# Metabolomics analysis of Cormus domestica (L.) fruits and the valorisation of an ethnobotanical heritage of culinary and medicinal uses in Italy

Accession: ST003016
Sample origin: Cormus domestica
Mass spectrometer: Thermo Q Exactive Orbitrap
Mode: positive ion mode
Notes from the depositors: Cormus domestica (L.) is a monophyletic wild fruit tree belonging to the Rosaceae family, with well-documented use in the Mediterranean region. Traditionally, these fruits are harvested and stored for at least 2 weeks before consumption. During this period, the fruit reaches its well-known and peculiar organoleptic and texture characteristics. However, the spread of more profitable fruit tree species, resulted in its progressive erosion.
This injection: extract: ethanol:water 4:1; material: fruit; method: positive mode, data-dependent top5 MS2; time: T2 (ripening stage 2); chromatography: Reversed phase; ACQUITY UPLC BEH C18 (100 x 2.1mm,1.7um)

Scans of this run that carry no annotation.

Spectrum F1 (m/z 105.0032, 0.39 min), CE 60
68.9822:48 86.9928:100 105.0034:94

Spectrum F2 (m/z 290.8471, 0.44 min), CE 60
122.9247:100

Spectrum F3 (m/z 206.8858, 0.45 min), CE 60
104.1072:2 122.9246:100

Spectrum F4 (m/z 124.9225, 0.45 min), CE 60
64.6519:35 87.2344:34 91.4581:58 91.4632:92 96.9277:100 101.1178:35

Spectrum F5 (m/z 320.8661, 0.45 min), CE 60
51.3585:5 62.4658:6 69.6456:6 73.4983:7 77.3202:6 86.6176:7 91.4600:10 99.6519:8 101.7762:6 103.6819:7 122.9246:100 144.2734:7 144.6525:9 167.8100:8 238.1867:8

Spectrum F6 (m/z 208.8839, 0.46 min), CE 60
51.2835:37 58.0655:63 59.9238:37 60.5829:41 84.5712:44 91.4598:100 91.4647:48 130.2457:47 191.1116:81 200.4886:57

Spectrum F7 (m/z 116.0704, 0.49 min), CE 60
70.0652:100 116.0707:13

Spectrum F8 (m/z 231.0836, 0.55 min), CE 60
69.0334:2 70.0651:1 79.0542:1 81.0336:1 83.0491:1 85.0287:1 91.0541:1 95.0490:1 97.0285:1 98.9839:1 99.0440:1 139.0389:1 144.0562:1 184.8660:1 231.0842:100

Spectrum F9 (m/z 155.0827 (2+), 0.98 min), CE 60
55.0544:10 56.9650:92 62.0019:6 64.9273:5 65.0146:2 65.0385:4 67.0542:4 69.0098:4 71.0071:2 73.0648:19 74.0200:12 81.0336:2 81.0699:2 83.0253:75 89.0254:7 92.0307:62 96.0333:3 98.0307:5 101.0360:4 101.0436:14 109.0762:3 110.0489:100 110.5506:5 111.0442:3 117.0568:2 119.0542:96 119.5558:5 121.5569:2 126.0616:2 128.0594:10 129.0223:10 130.5620:2 147.0329:24 165.0435:12

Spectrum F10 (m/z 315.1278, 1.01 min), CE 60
55.0544:4 63.9424:2 80.9451:37 98.9556:18 116.9663:100 130.9819:3 142.9820:22 153.0029:6 156.9976:4 168.9975:12 171.0132:48 199.0441:3 207.0503:2 225.0602:34 243.0707:10

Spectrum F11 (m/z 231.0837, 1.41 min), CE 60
50.9279:2 81.0337:3 85.0647:4 91.0543:3 95.0493:6 97.0094:3 101.0081:3 152.1956:4 188.9254:4 203.8998:3 231.0842:100

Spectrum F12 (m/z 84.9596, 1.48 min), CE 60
55.0181:47 56.9650:18 57.0337:100 84.9598:10

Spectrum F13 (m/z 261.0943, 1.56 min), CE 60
56.9651:3 69.0335:9 70.0651:5 79.0545:4 80.9482:8 85.0285:7 95.0350:3 97.0675:3 98.0602:3 98.9843:10 107.0494:6 108.0636:4 132.9704:4 221.0159:6 261.0948:100

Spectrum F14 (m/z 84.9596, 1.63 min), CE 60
55.0181:53 56.9650:18 57.0337:100 67.0542:2 84.9598:11

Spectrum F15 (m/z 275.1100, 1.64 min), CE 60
57.0700:5 85.0287:6 114.8691:3 115.0541:3 116.9668:6 130.9823:5 156.9816:3 194.9772:5 203.0534:8 275.1106:100

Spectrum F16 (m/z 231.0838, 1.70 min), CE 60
79.0542:2 85.9962:2 91.0538:2 95.0494:2 101.0079:2 119.0186:4 141.0001:3 161.0296:2 188.9249:4 231.0842:100

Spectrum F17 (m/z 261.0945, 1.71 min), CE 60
56.9650:5 70.0652:8 71.0491:5 80.9480:7 85.0287:6 91.0542:7 98.9842:8 107.0495:8 116.9668:5 149.0236:5 150.0167:4 171.0122:4 202.0157:5 243.0842:6 261.0946:100

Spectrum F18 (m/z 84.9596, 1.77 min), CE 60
55.0181:48 56.9650:18 57.0337:100 67.0542:2 84.9597:12

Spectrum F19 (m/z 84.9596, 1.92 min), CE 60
55.0181:51 56.9650:19 57.0337:100 84.9598:10

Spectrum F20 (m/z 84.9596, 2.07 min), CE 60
55.0181:52 56.9650:25 57.0337:100 84.9597:16

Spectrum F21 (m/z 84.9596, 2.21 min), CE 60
55.0181:48 56.9650:26 57.0337:100 84.9597:16

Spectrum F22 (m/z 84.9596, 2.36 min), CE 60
55.0181:49 56.9650:22 57.0337:100 84.9598:13

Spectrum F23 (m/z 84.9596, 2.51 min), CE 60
55.0181:50 56.9650:31 57.0337:100 84.9597:20

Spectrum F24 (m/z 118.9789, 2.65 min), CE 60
55.9346:3 56.9424:10 58.0653:3 59.0492:2 59.0687:3 59.9303:7 60.0765:3 61.0285:4 65.0386:4 68.9823:12 72.9372:9 73.0285:3 74.9527:2 86.9928:45 90.9478:9 91.0243:3 91.0543:17 92.0496:5 101.0238:2 104.9635:5 105.0034:100 109.0348:3

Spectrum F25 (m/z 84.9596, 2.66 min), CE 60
55.0181:47 56.9650:31 57.0337:100 84.9598:19

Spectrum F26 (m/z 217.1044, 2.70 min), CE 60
55.0544:2 56.9648:4 57.9348:1 59.0494:1 67.0543:2 69.0335:3 79.0540:2 81.0335:2 83.0493:3 84.9599:2 91.0541:2 92.9008:2 97.0650:2 100.8794:1 105.0034:1 111.0442:2 139.0382:2 176.9341:1 181.0469:1 188.9252:2 196.0628:1 199.0153:2 217.1049:100

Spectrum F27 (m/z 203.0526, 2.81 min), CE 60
55.0180:1 79.0541:1 81.0699:2 83.0492:1 86.0973:1 110.8583:1 131.1412:1 135.1690:1 151.1795:1 203.0528:100

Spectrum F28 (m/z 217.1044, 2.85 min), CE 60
55.0545:2 59.0491:1 67.0543:3 69.0335:2 71.0492:1 79.0542:3 83.0491:4 83.9760:1 91.0542:3 95.0492:3 97.0649:2 105.0891:1 111.0441:4 116.9720:2 125.0596:2 128.0132:3 217.1049:100

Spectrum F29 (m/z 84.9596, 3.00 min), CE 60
55.0181:47 56.9650:34 57.0337:100 84.9597:18

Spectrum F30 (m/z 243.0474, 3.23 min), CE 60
55.0542:13 60.0198:10 67.0541:26 70.0655:11 73.9917:10 79.0544:19 81.0699:22 84.9596:16 91.0541:20 93.0697:15 105.0701:18 109.1009:16 116.9969:11 119.0488:12 223.8362:11 243.0481:100

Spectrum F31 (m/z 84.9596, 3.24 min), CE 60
55.0181:47 56.9650:43 57.0337:100 67.0542:3 84.9598:26

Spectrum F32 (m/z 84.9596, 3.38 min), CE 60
55.0181:54 56.9650:53 57.0337:100 67.0542:9 84.9598:30

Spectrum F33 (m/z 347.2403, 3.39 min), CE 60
185.1150:100

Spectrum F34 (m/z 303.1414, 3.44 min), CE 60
64.9352:1 67.0542:1 76.9956:1 81.0696:1 85.0288:1 97.0281:1 146.1687:1 176.9896:1 303.1419:100

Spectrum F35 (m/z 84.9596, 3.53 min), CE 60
55.0181:54 56.9650:47 57.0337:100 67.0543:4 84.9598:27

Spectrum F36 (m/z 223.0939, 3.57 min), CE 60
56.9649:4 65.9085:2 73.0282:2 77.0435:2 79.0539:2 81.0335:2 81.0697:3 84.9595:2 95.1176:2 120.0814:2 149.0233:3 163.0401:3 209.0107:3 223.0942:100

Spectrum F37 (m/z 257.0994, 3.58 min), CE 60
55.0545:4 57.0699:5 58.0651:4 67.0544:4 69.0699:3 84.9595:4 91.0544:6 109.1014:4 116.9666:7 130.9810:5 194.9771:7 257.0999:100

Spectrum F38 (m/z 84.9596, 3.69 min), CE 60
55.0181:46 56.9650:46 57.0337:100 67.0542:3 84.9598:22

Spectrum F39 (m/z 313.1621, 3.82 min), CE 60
91.0543:1 91.9609:1 97.0647:1 134.8505:1 195.2382:1 211.1305:1 292.6767:1 313.1626:100

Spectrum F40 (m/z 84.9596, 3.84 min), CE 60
55.0181:52 56.9650:59 57.0337:100 67.0542:6 84.9598:30
